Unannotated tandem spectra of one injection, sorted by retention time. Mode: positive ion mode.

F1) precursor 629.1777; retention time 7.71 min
```text
- 206.064 100.00
- 184.079 21.23
- 146.982 6.57
- 368.164 3.03
```

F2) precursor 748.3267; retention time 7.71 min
```text
- 184.085 100.00
- 206.064 74.46
- 204.090 59.57
- 528.219 59.57
- 546.222 59.57
- 366.163 44.68
- 712.106 44.68
- 731.297 44.68
- 168.074 29.79
- 185.101 29.79
```

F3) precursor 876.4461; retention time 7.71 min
```text
- 876.434 100.00
- 859.426 5.41
- 858.433 2.79
- 184.079 2.09
- 70.067 1.39
- 158.018 1.39
- 262.280 1.39
- 334.336 1.39
- 366.348 1.39
- 367.161 1.39
```

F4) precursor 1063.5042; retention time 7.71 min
```text
- 1063.510 100.00
- 876.430 28.27
- 184.073 9.04
- 859.410 9.04
- 367.140 6.03
- 367.867 6.03
- 578.465 6.03
- 600.001 6.03
- 616.139 6.03
- 745.867 6.03
```

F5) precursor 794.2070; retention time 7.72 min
```text
- 367.156 100.00
- 184.081 20.54
- 70.068 6.42
- 104.112 5.14
- 368.155 5.14
- 389.137 3.85
- 745.088 3.85
```

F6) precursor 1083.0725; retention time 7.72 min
```text
- 1074.556 100.00
- 1075.058 85.69
- 1022.028 45.61
- 1022.527 26.46
- 364.154 15.92
- 1065.550 14.84
- 752.345 14.49
- 957.515 14.49
- 1066.055 13.95
- 184.077 13.06
```

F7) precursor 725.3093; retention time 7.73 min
```text
- 222.104 100.00
- 204.096 61.96
- 384.162 23.45
- 690.273 14.36
- 366.160 12.68
- 546.218 12.68
- 138.059 10.05
- 184.079 10.05
- 708.294 10.05
- 168.070 7.65
```

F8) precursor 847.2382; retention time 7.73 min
```text
- 184.081 100.00
- 70.067 22.18
- 725.172 16.94
- 424.116 14.01
- 72.087 8.79
- 86.100 6.70
- 136.080 6.70
- 281.143 6.70
- 121.874 4.39
- 149.994 4.39
```

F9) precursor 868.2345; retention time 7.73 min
```text
- 70.068 100.00
- 868.224 37.06
- 184.075 29.37
- 367.158 29.37
- 136.078 22.38
- 54.031 14.69
- 62.910 14.69
- 86.095 14.69
- 101.070 14.69
- 137.080 14.69
```

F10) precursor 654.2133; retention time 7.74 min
```text
- 654.214 100.00
- 525.171 23.47
- 171.080 17.16
- 562.151 15.25
- 637.187 13.06
- 355.085 6.39
- 381.111 6.39
- 550.150 6.39
- 619.185 6.39
- 636.190 6.39
```

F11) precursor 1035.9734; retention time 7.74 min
```text
- 1035.980 100.00
- 184.079 8.31
- 367.161 6.65
- 654.243 4.99
- 67.971 3.33
- 350.181 3.33
- 368.398 3.33
- 421.224 3.33
- 422.821 3.33
- 501.196 3.33
```

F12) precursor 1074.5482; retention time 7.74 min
```text
- 1074.560 100.00
- 1022.019 48.05
- 1065.545 27.64
- 184.085 21.02
- 364.143 21.02
- 1022.531 21.02
- 752.329 16.82
- 1066.036 16.82
- 367.153 12.61
- 957.506 12.61
```

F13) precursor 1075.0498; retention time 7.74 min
```text
- 1075.053 100.00
- 1022.531 64.70
- 184.075 53.17
- 1023.030 27.78
- 752.360 22.22
- 958.019 22.22
- 1022.032 22.22
- 1066.041 22.22
- 235.101 16.66
- 364.154 16.66
```

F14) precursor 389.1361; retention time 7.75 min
```text
- 206.062 100.00
- 146.987 47.49
- 104.108 31.64
- 152.059 14.36
- 86.099 10.44
- 128.078 7.83
- 147.119 7.83
- 225.139 7.83
- 273.149 7.83
- 84.083 5.22
```

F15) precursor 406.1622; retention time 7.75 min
```text
- 148.065 100.00
- 184.075 34.06
- 130.055 32.52
- 102.060 26.00
- 206.066 26.00
- 84.046 19.51
- 168.074 19.51
- 260.095 19.51
- 277.117 19.51
- 156.183 13.00
```

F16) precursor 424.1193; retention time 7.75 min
```text
- 259.047 100.00
- 192.040 99.51
- 214.022 52.29
- 349.081 20.43
- 295.076 19.87
- 232.036 16.05
- 156.016 15.95
- 241.036 15.39
- 260.032 15.39
- 277.056 12.99
```

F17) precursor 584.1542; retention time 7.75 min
```text
- 509.122 100.00
- 305.039 86.08
- 192.040 68.85
- 277.060 68.85
- 584.155 68.85
- 211.024 51.66
- 214.026 51.66
- 362.065 51.66
- 380.069 51.66
- 455.119 51.66
```

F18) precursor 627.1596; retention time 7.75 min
```text
- 355.088 100.00
- 184.079 72.71
- 484.134 72.71
- 177.038 54.54
- 231.057 36.35
- 307.063 36.35
- 357.074 36.35
- 454.140 36.35
- 498.137 36.35
- 529.133 36.35
```

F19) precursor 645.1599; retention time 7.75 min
```text
- 516.112 100.00
- 387.066 84.96
- 441.081 29.79
- 570.130 23.83
- 498.099 17.87
- 627.156 17.87
- 104.106 11.91
- 231.057 11.91
- 245.067 11.91
- 274.123 11.91
```

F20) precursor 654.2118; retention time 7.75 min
```text
- 654.207 100.00
- 525.168 29.10
- 637.188 14.44
- 562.151 11.13
- 355.082 10.51
- 171.077 9.75
- 636.216 7.20
- 550.147 7.12
- 381.109 5.19
- 421.103 5.19
```

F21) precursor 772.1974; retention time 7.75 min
```text
- 654.204 100.00
- 525.168 52.49
- 367.148 39.38
- 637.180 39.38
- 70.064 26.25
- 184.081 26.25
- 345.197 26.25
- 368.164 26.25
- 508.123 26.25
- 550.174 26.25
```

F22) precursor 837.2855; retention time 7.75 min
```text
- 184.077 100.00
- 70.068 11.20
- 654.218 11.20
- 86.097 7.46
- 224.109 7.46
- 577.624 7.46
- 813.469 7.46
- 820.257 7.46
- 184.854 3.73
- 186.092 3.73
```

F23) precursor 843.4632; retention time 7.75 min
```text
- 843.462 100.00
- 184.081 13.54
- 837.302 13.54
- 70.069 9.02
- 355.207 9.02
- 820.249 9.02
- 837.111 9.02
- 177.176 4.51
- 185.158 4.51
- 239.098 4.51
```

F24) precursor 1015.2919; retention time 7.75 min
```text
- 843.785 100.00
- 184.077 79.99
- 843.479 79.99
- 852.511 79.99
- 852.991 59.97
- 930.533 59.97
- 1015.278 59.97
- 136.077 39.99
- 348.369 39.99
- 367.153 39.99
```

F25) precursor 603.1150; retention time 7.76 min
```text
- 97.030 100.00
- 136.065 34.42
- 427.004 23.44
- 428.053 22.29
- 524.080 18.69
- 123.058 14.43
- 250.102 11.47
- 348.081 11.47
- 542.085 11.47
- 232.098 9.18
```

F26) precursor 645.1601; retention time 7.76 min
```text
- 516.106 100.00
- 387.063 85.16
- 645.152 65.04
- 627.145 29.17
- 441.072 24.66
- 570.117 22.27
- 184.083 8.81
- 231.052 8.81
- 498.093 8.81
- 179.057 7.04
```

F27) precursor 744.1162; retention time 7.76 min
```text
- 604.046 100.00
- 70.067 74.66
- 622.056 55.03
- 508.022 39.79
- 136.077 18.09
- 184.079 18.09
- 524.080 14.47
- 72.083 10.85
- 159.094 10.85
- 232.085 10.85
```

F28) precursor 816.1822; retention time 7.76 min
```text
- 367.151 100.00
- 816.193 81.74
- 184.079 54.79
- 70.065 33.64
- 86.100 26.93
- 104.109 20.19
- 389.140 20.19
- 415.212 20.19
- 469.110 20.19
- 588.793 20.19
```

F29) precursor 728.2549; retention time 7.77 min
```text
- 728.263 100.00
- 710.251 21.40
- 184.079 17.29
- 70.064 15.64
- 581.203 12.35
- 277.112 9.05
- 682.259 7.82
- 367.148 7.41
- 259.101 5.76
- 295.097 5.76
```

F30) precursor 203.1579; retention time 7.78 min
```text
- 70.068 100.00
- 71.062 26.25
- 88.090 13.60
- 46.066 12.35
- 116.072 9.86
- 158.133 9.25
- 162.957 6.51
- 72.084 5.10
```

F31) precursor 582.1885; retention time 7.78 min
```text
- 355.093 100.00
- 184.077 52.60
- 453.131 36.57
- 484.134 36.57
- 565.161 36.57
- 70.065 29.27
- 231.055 29.27
- 340.080 29.27
- 436.113 29.27
- 71.066 21.95
```

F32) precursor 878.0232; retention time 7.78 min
```text
- 717.928 100.00
- 746.451 71.97
- 72.083 41.75
- 718.425 40.50
- 70.069 38.94
- 573.844 32.71
- 86.097 26.17
- 373.199 26.17
- 633.379 26.17
- 689.388 26.17
```

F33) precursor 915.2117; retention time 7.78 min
```text
- 712.133 100.00
- 308.100 27.88
- 583.078 6.73
- 915.202 6.09
- 184.079 4.68
- 70.069 3.00
```

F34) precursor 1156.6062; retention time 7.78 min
```text
- 1156.603 100.00
- 712.118 18.38
- 184.077 17.87
- 367.161 7.08
- 63.903 4.72
- 119.059 4.72
- 125.006 4.72
- 130.074 4.72
- 196.110 4.72
- 201.161 4.72
```

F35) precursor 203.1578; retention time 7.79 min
```text
- 70.066 100.00
- 71.063 25.93
- 88.090 21.68
- 46.067 12.07
- 116.077 10.75
- 158.135 10.52
- 72.082 3.95
```

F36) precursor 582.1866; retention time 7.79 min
```text
- 582.186 100.00
- 355.093 71.04
- 565.167 48.27
- 184.081 38.62
- 436.104 38.62
- 453.151 38.62
- 171.080 28.96
- 399.158 28.96
- 409.106 28.96
- 484.146 28.96
```

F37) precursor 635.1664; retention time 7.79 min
```text
- 635.166 100.00
- 506.107 30.22
- 362.068 11.60
- 582.186 8.70
- 179.059 5.80
- 184.081 5.80
- 258.059 5.80
- 377.075 5.80
- 444.087 5.80
- 573.140 5.80
```

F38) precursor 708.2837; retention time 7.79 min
```text
- 204.094 100.00
- 635.181 71.19
- 366.146 53.37
- 138.056 35.60
- 168.073 35.60
- 184.077 35.60
- 222.113 35.60
- 384.157 35.60
- 403.830 35.60
- 506.103 35.60
```

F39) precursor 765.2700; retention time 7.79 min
```text
- 604.045 100.00
- 184.079 76.12
- 508.018 43.14
- 622.066 29.66
- 136.063 17.99
- 744.129 17.99
- 410.044 13.49
- 232.094 9.00
- 428.038 9.00
- 490.024 9.00
```

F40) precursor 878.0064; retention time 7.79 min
```text
- 746.470 100.00
- 717.935 79.98
- 72.081 60.01
- 373.204 60.01
- 633.368 60.01
- 689.402 60.01
- 718.466 60.01
- 70.068 39.99
- 184.081 39.99
- 204.098 39.99
```

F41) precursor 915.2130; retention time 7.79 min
```text
- 712.125 100.00
- 308.103 25.29
- 915.214 6.54
- 583.074 5.25
- 184.081 3.20
```

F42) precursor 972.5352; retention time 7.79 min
```text
- 712.125 100.00
- 972.524 29.52
- 308.103 22.14
- 184.073 14.76
- 915.218 14.76
- 955.450 14.76
- 185.123 7.38
- 212.116 7.38
- 222.008 7.38
- 244.799 7.38
```

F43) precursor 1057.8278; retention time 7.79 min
```text
- 1057.843 100.00
- 1054.226 60.01
- 1054.440 60.01
- 184.083 39.99
- 204.096 39.99
- 608.741 39.99
- 723.379 39.99
- 803.486 39.99
- 980.878 39.99
- 1043.430 39.99
```

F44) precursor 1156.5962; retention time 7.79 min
```text
- 1058.017 100.00
- 1156.592 98.44
- 1058.245 47.07
- 1058.428 37.84
- 1057.825 28.37
- 88.033 18.92
- 204.084 18.92
- 593.981 18.92
- 613.184 18.92
- 701.480 18.92
```

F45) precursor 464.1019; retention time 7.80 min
```text
- 252.084 100.00
- 206.080 3.57
```

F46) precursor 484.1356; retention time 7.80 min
```text
- 355.090 100.00
- 252.082 98.58
- 177.037 91.06
- 231.054 49.29
- 235.030 39.43
- 71.887 19.71
- 131.048 19.71
- 179.049 19.71
- 209.010 19.71
- 211.028 19.71
```

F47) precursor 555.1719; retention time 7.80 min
```text
- 297.080 100.00
- 409.103 75.00
- 426.133 75.00
- 184.079 50.00
- 211.030 50.00
- 231.042 50.00
- 351.094 50.00
- 355.069 50.00
- 537.197 50.00
- 555.169 50.00
```

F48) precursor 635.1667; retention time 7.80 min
```text
- 635.166 100.00
- 506.110 23.99
- 377.064 3.13
- 362.057 2.92
- 617.158 2.43
- 278.086 1.80
- 449.098 1.44
- 488.122 1.08
- 560.143 1.08
- 618.164 1.08
```

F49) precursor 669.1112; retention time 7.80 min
```text
- 669.107 100.00
- 635.163 53.47
- 396.003 17.64
- 506.107 13.66
- 540.060 11.76
- 594.073 11.76
- 364.022 9.41
- 617.158 9.41
- 184.081 7.06
- 104.111 4.70
```

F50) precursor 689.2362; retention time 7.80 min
```text
- 689.236 100.00
- 669.100 46.41
- 184.083 34.81
- 70.070 23.21
- 86.104 23.21
- 223.161 23.21
- 594.060 23.21
- 669.398 23.21
- 75.036 11.60
- 85.021 11.60
```

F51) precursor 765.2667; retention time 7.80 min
```text
- 184.081 100.00
- 667.098 79.20
- 86.099 25.68
- 186.083 25.68
- 590.714 25.68
- 689.247 25.68
- 172.078 12.84
- 187.081 12.84
- 195.182 12.84
- 199.123 12.84
```

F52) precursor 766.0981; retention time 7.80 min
```text
- 626.022 100.00
- 644.034 59.23
- 530.009 54.20
- 490.985 22.62
- 70.064 15.08
- 184.085 15.08
- 199.101 15.08
- 232.096 15.08
- 330.078 15.08
- 334.043 15.08
```

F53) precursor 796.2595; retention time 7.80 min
```text
- 184.079 100.00
```

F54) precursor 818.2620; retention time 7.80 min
```text
- 184.081 100.00
- 206.058 18.15
- 635.166 11.43
- 70.069 3.38
- 72.085 3.38
- 104.108 3.38
- 125.001 3.38
- 146.989 3.38
- 470.264 3.38
- 656.361 3.38
```

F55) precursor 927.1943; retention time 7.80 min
```text
- 184.075 100.00
- 818.261 42.43
- 805.140 23.75
- 787.110 9.50
- 142.906 4.75
- 145.126 4.75
- 192.019 4.75
- 204.090 4.75
- 206.060 4.75
- 257.714 4.75
```

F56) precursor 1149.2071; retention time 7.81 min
```text
- 946.103 100.00
- 184.087 18.79
- 542.084 18.79
- 927.200 18.79
- 204.090 9.39
- 248.137 9.39
- 253.790 9.39
- 258.911 9.39
- 272.722 9.39
- 273.834 9.39
```

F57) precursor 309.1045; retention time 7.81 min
```text
- 84.047 100.00
- 76.024 79.59
- 162.027 54.30
- 130.055 39.28
- 85.051 21.57
- 163.029 21.57
- 116.023 16.17
- 142.039 16.17
- 233.054 16.17
- 58.998 10.78
```

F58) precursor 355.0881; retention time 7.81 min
```text
- 177.041 100.00
- 179.057 100.00
- 84.046 66.65
- 131.049 66.65
- 235.030 66.65
- 44.976 33.33
- 64.090 33.33
- 68.037 33.33
- 76.000 33.33
- 83.103 33.33
```

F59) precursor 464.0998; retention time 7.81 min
```text
- 252.082 100.00
- 136.069 3.42
```

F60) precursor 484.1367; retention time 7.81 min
```text
- 355.088 100.00
- 177.039 49.44
- 231.052 47.27
- 252.080 39.40
- 130.053 37.92
- 235.032 34.79
- 211.032 21.67
- 409.092 20.62
- 209.012 16.65
- 199.082 10.29
```

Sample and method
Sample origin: Homo sapiens
Mass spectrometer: ABI Sciex 6600 TripleTOF
Study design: Untargeted metabolomics of MCF-7 breast cancer cells comparing control cells with YEATS4 knockdown cells. The study tests how this histone crotonylation reader affects fatty acid metabolism. Pooled QC samples were also run.
Genotype: wild type
Strain: MCF-7
Material: breast cancer cells
Sample: treatment: Wild-type; sample source: MCF-7 cell
Dataset: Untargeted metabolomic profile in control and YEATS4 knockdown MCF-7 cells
